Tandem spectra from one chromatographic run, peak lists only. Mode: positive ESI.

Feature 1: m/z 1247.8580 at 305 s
{"peaks": [[431.274,100],[432.277,27],[433.282,6],[839.563,11],[840.560,9]]}

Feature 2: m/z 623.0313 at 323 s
{"peaks": [[269.934,7],[289.945,9],[290.929,5],[309.950,5],[331.953,15],[333.947,5],[351.966,10],[353.962,5],[373.964,4],[393.969,20],[395.968,6],[413.977,14],[415.973,21],[455.985,23],[457.981,7],[475.994,24],[477.987,40],[478.985,5],[540.004,98],[541.007,15],[558.014,36],[623.032,100]]}

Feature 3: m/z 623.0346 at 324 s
{"peaks": [[269.939,5],[287.944,6],[289.945,10],[290.928,5],[291.940,5],[331.954,14],[351.957,6],[353.958,8],[391.977,5],[393.966,23],[395.971,5],[413.976,15],[415.970,13],[455.981,17],[457.981,9],[475.993,24],[477.991,44],[478.982,8],[540.005,100],[541.010,11],[558.014,32],[623.030,88]]}

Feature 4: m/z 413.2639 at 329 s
{"peaks": [[107.092,4],[119.081,11],[201.165,4],[279.041,5],[357.283,3],[413.259,100]]}

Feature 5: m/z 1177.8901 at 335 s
{"peaks": [[339.268,4],[357.279,100],[358.281,23],[359.284,4],[375.290,12]]}

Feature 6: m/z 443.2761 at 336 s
{"peaks": [[369.282,3],[411.148,4],[411.248,100],[412.253,24],[413.227,3],[413.259,6],[429.261,9],[430.269,3]]}

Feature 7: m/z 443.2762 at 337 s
{"peaks": [[369.281,3],[411.171,8],[411.249,100],[412.195,3],[412.253,33],[413.254,5],[429.205,3],[429.270,13],[430.254,5]]}

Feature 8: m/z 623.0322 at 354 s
{"peaks": [[245.941,7],[269.938,7],[287.950,7],[289.943,8],[290.922,6],[291.938,7],[309.954,7],[331.951,16],[333.948,6],[351.948,9],[393.974,24],[395.966,8],[413.983,17],[415.969,19],[455.987,20],[457.981,8],[475.990,24],[477.986,43],[540.008,99],[541.008,16],[558.014,35],[623.032,100]]}

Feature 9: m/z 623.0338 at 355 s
{"peaks": [[125.995,6],[245.938,6],[248.980,6],[287.953,8],[289.938,7],[331.956,18],[333.949,6],[351.959,9],[353.958,10],[393.969,29],[413.977,20],[415.970,17],[455.984,20],[475.992,31],[477.990,40],[478.974,8],[539.902,7],[540.006,100],[541.006,12],[558.017,40],[559.012,6],[623.033,89]]}

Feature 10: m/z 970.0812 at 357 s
{"peaks": [[149.021,5],[266.936,5],[270.988,5],[284.953,5],[349.059,100],[643.954,12],[644.011,34],[645.004,7],[755.403,5]]}

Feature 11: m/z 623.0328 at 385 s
{"peaks": [[269.937,8],[287.950,10],[289.946,7],[291.940,9],[329.957,6],[331.954,14],[351.961,10],[353.953,9],[393.970,24],[395.974,7],[413.972,21],[415.978,15],[455.992,24],[457.987,10],[475.995,25],[477.989,41],[478.988,8],[539.884,7],[540.007,100],[541.006,15],[558.014,36],[623.030,88]]}

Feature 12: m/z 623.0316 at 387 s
{"peaks": [[125.991,6],[204.975,6],[287.947,7],[289.940,8],[329.953,6],[331.954,9],[333.948,6],[351.956,13],[353.953,10],[393.973,26],[395.960,7],[413.977,20],[415.973,11],[455.986,25],[475.989,26],[477.986,33],[539.899,6],[540.005,100],[541.015,13],[558.013,29],[559.021,6],[623.036,91]]}

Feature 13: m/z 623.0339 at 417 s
{"peaks": [[269.937,8],[287.942,5],[289.944,9],[290.928,6],[329.957,7],[331.957,18],[351.967,10],[354.939,6],[393.969,24],[395.973,7],[413.981,13],[415.970,17],[455.990,23],[457.984,7],[475.916,5],[475.992,20],[477.995,39],[540.007,100],[541.003,8],[558.013,29],[559.018,7],[623.030,93]]}

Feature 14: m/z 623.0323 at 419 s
{"peaks": [[204.976,5],[269.937,6],[289.946,11],[311.947,9],[331.957,16],[351.962,15],[353.957,6],[373.958,6],[393.969,26],[395.967,7],[413.977,15],[414.966,6],[415.967,16],[455.990,23],[457.975,7],[475.994,23],[477.985,44],[478.989,6],[540.006,100],[541.012,16],[558.019,36],[623.031,84]]}

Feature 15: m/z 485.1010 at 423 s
{"peaks": [[104.104,100],[139.097,76],[223.067,76],[268.986,77],[301.058,79],[358.071,75]]}

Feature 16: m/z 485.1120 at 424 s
{"peaks": [[375.177,3],[485.113,100]]}

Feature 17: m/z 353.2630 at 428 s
{"peaks": [[125.001,24],[131.086,5],[184.076,100],[185.053,5],[185.082,7],[256.262,8],[264.266,57],[265.233,5],[265.272,15],[303.030,5]]}

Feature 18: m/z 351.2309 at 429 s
{"peaks": [[96.089,4],[98.989,4],[121.098,4],[125.003,11],[184.075,100],[264.265,41],[265.204,4],[265.269,7],[290.163,5]]}

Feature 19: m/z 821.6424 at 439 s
{"peaks": [[111.092,4],[135.003,5],[146.983,9],[164.991,5],[184.076,100],[185.079,5],[200.954,8],[208.010,5],[226.949,13],[266.256,4],[270.969,4],[319.235,4],[563.563,4],[638.570,14],[638.619,4],[639.546,7],[761.535,7],[762.562,6],[762.606,6],[763.571,11],[764.592,7],[821.652,8]]}

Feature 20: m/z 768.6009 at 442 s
{"peaks": [[97.111,6],[134.972,4],[146.984,20],[158.938,4],[184.074,100],[185.078,5],[202.180,5],[226.952,12],[238.949,4],[314.291,4],[563.539,8],[564.508,8],[707.513,5],[709.504,17],[709.562,6],[710.461,5],[710.508,11],[733.465,4]]}

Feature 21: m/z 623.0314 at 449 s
{"peaks": [[245.940,6],[287.954,6],[289.940,7],[291.933,6],[311.953,6],[329.953,6],[331.952,13],[351.961,15],[353.961,10],[373.969,6],[393.971,28],[413.979,16],[415.973,25],[455.986,20],[457.978,11],[475.992,28],[477.987,37],[478.982,6],[540.005,100],[541.012,15],[558.016,41],[623.034,80]]}

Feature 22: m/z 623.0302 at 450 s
{"peaks": [[245.928,6],[274.936,6],[289.944,11],[309.953,12],[329.955,9],[331.955,16],[333.957,9],[351.956,14],[353.956,7],[373.962,8],[391.976,8],[393.971,28],[395.972,7],[413.981,15],[415.966,18],[455.985,29],[475.993,26],[477.991,58],[540.007,100],[541.009,15],[558.020,35],[623.032,100]]}

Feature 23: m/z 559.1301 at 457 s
{"peaks": [[135.980,3],[200.937,4],[221.237,3],[223.062,3],[226.960,3],[463.198,3],[559.133,100]]}

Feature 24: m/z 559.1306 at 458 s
{"peaks": [[135.003,2],[216.921,4],[223.063,1],[286.982,2],[299.066,2],[300.276,1],[462.976,2],[559.129,100]]}

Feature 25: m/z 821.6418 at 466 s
{"peaks": [[124.999,3],[146.979,10],[184.072,100],[185.079,13],[216.911,3],[226.957,4],[635.531,5],[636.514,3],[638.503,5],[638.573,16],[638.620,5],[639.535,11],[639.590,10],[640.581,7],[759.432,3],[759.544,5],[762.568,19],[763.577,9],[764.562,4],[818.555,4],[819.515,4],[819.618,7]]}

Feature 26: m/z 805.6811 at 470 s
{"peaks": [[125.004,4],[146.986,11],[184.073,100],[185.073,14],[200.956,9],[270.992,4],[624.551,4],[625.486,4],[625.522,4],[626.494,4],[761.549,4]]}

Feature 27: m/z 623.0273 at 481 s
{"peaks": [[269.940,7],[290.927,10],[329.957,10],[331.955,10],[351.958,16],[353.952,9],[391.981,8],[393.958,26],[396.949,7],[413.982,14],[415.972,12],[455.981,15],[475.991,31],[477.986,38],[478.965,9],[539.928,11],[540.008,98],[540.970,9],[541.003,17],[558.018,32],[559.030,7],[623.030,100]]}

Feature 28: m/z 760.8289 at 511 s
{"peaks": [[124.999,4],[158.967,3],[184.073,100],[185.075,8],[200.953,5],[216.891,5],[216.919,7],[216.943,10],[226.952,20]]}

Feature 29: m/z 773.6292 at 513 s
{"peaks": [[125.004,4],[158.963,5],[184.073,100],[185.076,9],[200.952,14],[226.949,20],[362.921,3]]}

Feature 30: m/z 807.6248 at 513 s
{"peaks": [[125.002,7],[146.959,5],[146.984,28],[184.074,100],[185.083,9],[200.952,22],[208.001,14],[217.004,5],[226.945,13],[232.916,7],[328.892,5],[336.948,6],[365.134,6],[396.824,5],[404.933,5],[559.510,5],[605.559,6],[624.535,5],[625.506,8],[627.535,9],[749.520,10],[750.539,10]]}

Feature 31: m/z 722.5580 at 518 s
{"peaks": [[174.950,6],[183.980,4],[184.074,100],[185.074,12],[200.952,10],[216.918,6],[226.956,7],[244.985,3],[542.450,3],[722.552,38]]}

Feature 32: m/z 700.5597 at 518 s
{"peaks": [[158.966,23],[184.071,47],[200.953,15],[226.881,8],[226.949,100],[242.836,6],[252.260,18],[257.245,5],[264.185,7],[264.267,97],[265.268,33],[266.289,6],[282.272,13],[294.858,7],[310.933,8],[360.285,8],[362.849,18],[362.932,11],[365.119,7],[490.484,8],[502.494,7],[520.474,8]]}

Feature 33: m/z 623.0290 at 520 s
{"peaks": [[125.996,10],[200.951,9],[216.921,11],[287.939,9],[289.947,9],[291.942,11],[311.288,8],[331.954,35],[340.368,11],[353.940,8],[393.969,15],[413.972,20],[415.971,15],[455.997,20],[457.980,10],[475.998,36],[477.985,61],[540.010,100],[558.018,22],[559.018,10],[602.020,8],[623.024,78]]}

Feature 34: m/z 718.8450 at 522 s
{"peaks": [[125.007,5],[158.974,7],[174.952,15],[184.073,100],[185.076,11],[200.950,16],[226.956,7],[242.942,9],[310.928,16],[378.824,3],[378.920,8],[446.898,3]]}

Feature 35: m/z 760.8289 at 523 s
{"peaks": [[104.094,4],[158.961,9],[167.042,4],[184.036,7],[184.073,100],[200.950,19],[204.913,4],[216.925,23],[218.920,7],[226.951,33],[227.959,6],[270.979,5],[284.929,6],[286.968,6],[320.865,4],[336.929,5],[352.808,5],[352.901,8],[362.925,4],[420.798,8],[420.902,5],[504.871,4]]}

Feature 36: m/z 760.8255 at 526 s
{"peaks": [[98.981,6],[148.961,4],[158.965,17],[163.058,4],[184.071,100],[185.074,11],[189.117,4],[192.945,4],[200.953,16],[216.823,5],[216.925,24],[218.913,6],[226.951,56],[305.889,4],[336.933,6],[352.775,4],[352.893,5],[353.931,5],[354.894,7],[452.864,5],[556.877,4],[588.819,4]]}

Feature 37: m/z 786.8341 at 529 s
{"peaks": [[146.979,4],[158.967,6],[174.945,6],[184.074,100],[185.079,11],[200.949,12],[226.948,10],[242.940,4],[244.976,3],[310.928,16],[378.910,9],[380.951,3],[605.549,4],[783.159,3]]}

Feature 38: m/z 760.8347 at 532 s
{"peaks": [[158.898,5],[158.963,11],[182.895,4],[184.020,4],[184.072,100],[185.075,5],[200.953,21],[216.923,23],[226.877,4],[226.949,69],[242.851,4],[242.940,7],[294.939,4],[336.930,5],[352.804,4],[352.885,12],[354.894,6],[362.872,4],[404.904,4],[420.888,8],[556.865,5],[579.531,5]]}

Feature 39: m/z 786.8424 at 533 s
{"peaks": [[174.956,9],[184.075,100],[185.077,7],[200.951,14],[226.941,8],[242.945,4],[265.245,3],[270.981,4],[310.928,12],[320.873,3],[378.919,5],[380.948,4],[514.877,4],[783.146,4]]}

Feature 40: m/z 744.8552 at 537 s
{"peaks": [[158.973,8],[184.074,100],[185.079,5],[200.954,67],[201.957,5],[202.953,3],[216.929,5],[226.954,11],[268.941,4],[270.969,5],[336.930,24],[404.904,4],[472.897,4],[683.507,4]]}

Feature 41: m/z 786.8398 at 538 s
{"peaks": [[158.957,7],[165.000,4],[174.952,13],[184.073,100],[185.076,8],[200.954,27],[216.913,4],[226.905,5],[226.950,16],[242.944,7],[244.981,5],[294.943,4],[310.926,18],[320.862,4],[336.933,7],[378.917,13],[379.897,4],[446.900,6],[447.822,4],[536.817,4],[601.540,4],[784.170,7]]}

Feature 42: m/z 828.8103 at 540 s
{"peaks": [[146.983,7],[158.963,15],[184.073,100],[200.950,14],[216.924,43],[218.920,11],[226.952,65],[270.980,10],[284.927,6],[286.914,11],[336.928,8],[352.890,18],[352.919,7],[353.922,6],[354.863,6],[362.924,7],[420.871,12],[420.916,6],[422.886,12],[423.883,9],[488.880,11],[524.765,7]]}

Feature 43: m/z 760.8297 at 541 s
{"peaks": [[109.106,8],[111.113,5],[125.014,7],[158.959,13],[176.065,10],[184.074,88],[200.956,29],[216.923,38],[218.900,9],[222.888,6],[226.949,100],[243.940,5],[270.980,6],[286.902,8],[286.965,6],[294.906,5],[352.842,5],[352.892,12],[354.887,8],[362.932,7],[420.834,9],[420.888,8]]}

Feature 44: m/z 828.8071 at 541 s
{"peaks": [[158.968,26],[174.956,13],[184.035,9],[184.076,58],[200.953,32],[216.926,17],[218.926,13],[226.949,100],[294.951,6],[310.929,6],[336.911,7],[352.877,8],[352.906,22],[362.925,20],[378.904,9],[420.874,11],[430.919,9],[484.889,7],[488.869,9],[556.859,10],[650.596,8],[827.067,7]]}

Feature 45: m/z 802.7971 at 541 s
{"peaks": [[158.964,24],[184.072,100],[185.080,6],[190.921,11],[200.952,39],[216.923,11],[226.953,71],[227.953,9],[258.031,5],[259.935,5],[270.922,6],[270.976,7],[294.933,10],[324.912,5],[326.908,6],[336.929,7],[362.908,7],[462.847,6],[462.883,8],[472.894,6],[488.883,6],[800.501,6]]}

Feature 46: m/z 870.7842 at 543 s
{"peaks": [[135.003,15],[158.969,15],[200.954,28],[216.928,11],[218.922,14],[226.951,100],[258.889,9],[268.928,7],[269.995,10],[294.946,11],[326.903,14],[336.919,13],[362.921,18],[368.175,7],[395.867,7],[396.893,12],[404.914,8],[420.905,8],[430.918,9],[462.851,7],[472.906,9],[498.854,7]]}

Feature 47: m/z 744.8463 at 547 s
{"peaks": [[135.003,4],[158.959,5],[184.029,5],[184.074,56],[185.078,4],[200.955,100],[206.895,3],[216.924,5],[226.954,30],[239.237,4],[268.949,6],[270.975,15],[276.876,4],[336.875,8],[336.928,42],[362.904,4],[362.935,4],[404.866,5],[404.909,10],[414.718,4],[559.525,4],[683.495,4]]}

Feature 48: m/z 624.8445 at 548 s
{"peaks": [[158.965,5],[200.950,10],[216.928,10],[226.950,18],[311.297,6],[340.357,6],[351.961,4],[393.970,4],[475.991,5],[477.936,5],[477.986,5],[539.940,5],[540.003,18],[558.013,3],[622.028,100],[622.956,4],[623.028,16]]}

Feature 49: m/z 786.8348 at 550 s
{"peaks": [[158.966,20],[174.954,29],[184.074,100],[185.070,7],[200.953,30],[216.917,8],[226.952,41],[242.946,15],[243.943,8],[263.233,8],[270.961,8],[294.931,8],[310.927,22],[312.816,9],[336.911,7],[336.942,8],[352.910,8],[354.898,7],[378.912,18],[379.906,7],[446.889,7],[785.159,7]]}

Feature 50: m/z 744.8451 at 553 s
{"peaks": [[107.966,4],[135.013,5],[158.963,10],[162.049,3],[184.070,40],[200.951,100],[216.928,7],[226.952,22],[242.939,4],[269.968,4],[270.979,15],[310.917,4],[336.863,6],[336.918,34],[404.882,5],[404.915,9],[420.900,4],[449.160,4],[472.822,5],[472.903,7],[541.872,4],[684.514,4]]}

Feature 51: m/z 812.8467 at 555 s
{"peaks": [[135.006,6],[146.986,7],[158.963,17],[184.075,50],[200.953,100],[208.000,19],[216.932,7],[226.952,26],[244.967,5],[267.992,5],[268.979,5],[270.979,6],[301.198,5],[327.926,5],[336.926,31],[337.935,5],[362.926,11],[365.143,6],[404.916,15],[472.901,8],[683.502,6],[751.522,6]]}

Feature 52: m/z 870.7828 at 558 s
{"peaks": [[158.965,22],[174.952,8],[200.953,46],[216.932,7],[226.896,5],[226.951,100],[256.933,7],[260.947,6],[270.001,5],[270.971,7],[294.942,7],[324.901,5],[326.893,10],[336.922,10],[342.913,8],[362.924,26],[378.919,6],[394.879,6],[410.859,6],[430.916,15],[498.830,5],[498.903,8]]}

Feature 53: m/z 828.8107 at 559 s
{"peaks": [[158.965,24],[184.073,23],[200.956,16],[216.924,35],[218.921,8],[226.951,100],[243.944,6],[294.936,6],[336.908,5],[336.932,12],[352.900,23],[362.898,9],[362.923,14],[404.888,5],[420.855,12],[420.885,10],[430.902,8],[472.901,6],[488.820,5],[488.864,6],[490.875,5],[497.415,5]]}

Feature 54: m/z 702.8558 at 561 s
{"peaks": [[158.964,18],[200.952,13],[226.952,100],[294.938,9],[362.923,10]]}

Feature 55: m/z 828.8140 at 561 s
{"peaks": [[158.968,20],[184.076,12],[200.952,11],[216.924,27],[218.915,11],[226.898,5],[226.952,100],[227.959,4],[286.041,5],[294.932,8],[320.873,4],[336.929,6],[352.811,7],[352.897,19],[354.893,10],[362.916,5],[404.923,4],[420.902,11],[422.853,4],[430.920,7],[488.835,6],[560.493,4]]}

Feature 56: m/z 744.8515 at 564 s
{"peaks": [[135.008,6],[158.964,6],[184.075,35],[185.075,4],[200.952,100],[216.925,4],[218.916,4],[226.953,37],[268.920,4],[270.977,13],[272.022,3],[336.925,35],[378.910,4],[404.905,10],[405.925,4],[472.903,5],[677.437,4],[683.492,5]]}

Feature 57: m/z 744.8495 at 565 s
{"peaks": [[135.005,6],[158.968,13],[184.075,39],[200.953,100],[201.956,5],[202.948,5],[216.920,4],[226.952,24],[270.983,13],[336.881,3],[336.929,26],[404.908,5],[410.833,3],[472.910,5]]}

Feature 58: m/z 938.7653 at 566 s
{"peaks": [[158.962,12],[176.068,6],[200.952,17],[216.905,8],[226.951,100],[227.959,10],[270.980,8],[294.941,13],[326.895,6],[336.918,13],[352.911,4],[362.923,15],[394.837,5],[394.887,6],[396.855,9],[420.881,5],[430.907,12],[462.874,8],[498.891,7],[530.868,8],[532.861,6],[819.468,4]]}

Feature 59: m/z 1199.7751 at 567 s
{"peaks": [[158.964,8],[200.946,6],[216.924,8],[226.951,37],[276.929,4],[319.036,4],[324.048,4],[352.890,5],[362.936,11],[404.885,4],[420.891,7],[430.887,6],[450.945,4],[470.932,4],[514.886,5],[656.877,5],[692.851,5],[760.831,4],[784.507,4],[828.818,6],[1197.788,5],[1199.772,100]]}

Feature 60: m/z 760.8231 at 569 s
{"peaks": [[158.967,20],[184.070,16],[200.923,4],[200.951,22],[216.898,7],[216.924,60],[218.914,13],[226.904,7],[226.949,100],[243.935,5],[270.978,7],[286.921,5],[336.932,10],[352.891,17],[354.906,4],[362.946,9],[420.891,12],[421.913,6],[422.894,10],[460.954,5],[488.916,5],[557.736,5]]}

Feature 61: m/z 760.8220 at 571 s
{"peaks": [[106.973,4],[135.009,4],[158.934,5],[158.970,18],[184.068,9],[200.953,18],[216.925,48],[218.922,9],[226.954,100],[227.942,5],[284.905,11],[294.947,10],[336.933,5],[352.873,15],[352.899,19],[354.883,10],[404.904,5],[420.853,8],[420.888,11],[422.853,4],[430.912,5],[488.878,8]]}

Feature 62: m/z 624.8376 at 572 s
{"peaks": [[158.966,14],[184.888,3],[200.953,7],[216.925,25],[226.951,33],[228.954,4],[340.344,3],[415.974,4],[455.996,4],[457.958,5],[477.987,5],[540.006,15],[560.471,4],[622.030,100],[622.928,4],[622.966,5],[623.039,11]]}

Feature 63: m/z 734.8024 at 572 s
{"peaks": [[148.940,5],[158.966,35],[174.954,5],[192.927,5],[200.955,55],[216.922,10],[218.918,5],[226.910,10],[226.951,100],[256.957,5],[294.912,6],[325.218,8],[326.894,6],[336.925,6],[352.899,5],[362.895,5],[362.926,8],[378.932,6],[395.847,5],[396.889,5],[404.850,6],[404.927,6]]}

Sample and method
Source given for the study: animalia
MS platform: maXis
Preparation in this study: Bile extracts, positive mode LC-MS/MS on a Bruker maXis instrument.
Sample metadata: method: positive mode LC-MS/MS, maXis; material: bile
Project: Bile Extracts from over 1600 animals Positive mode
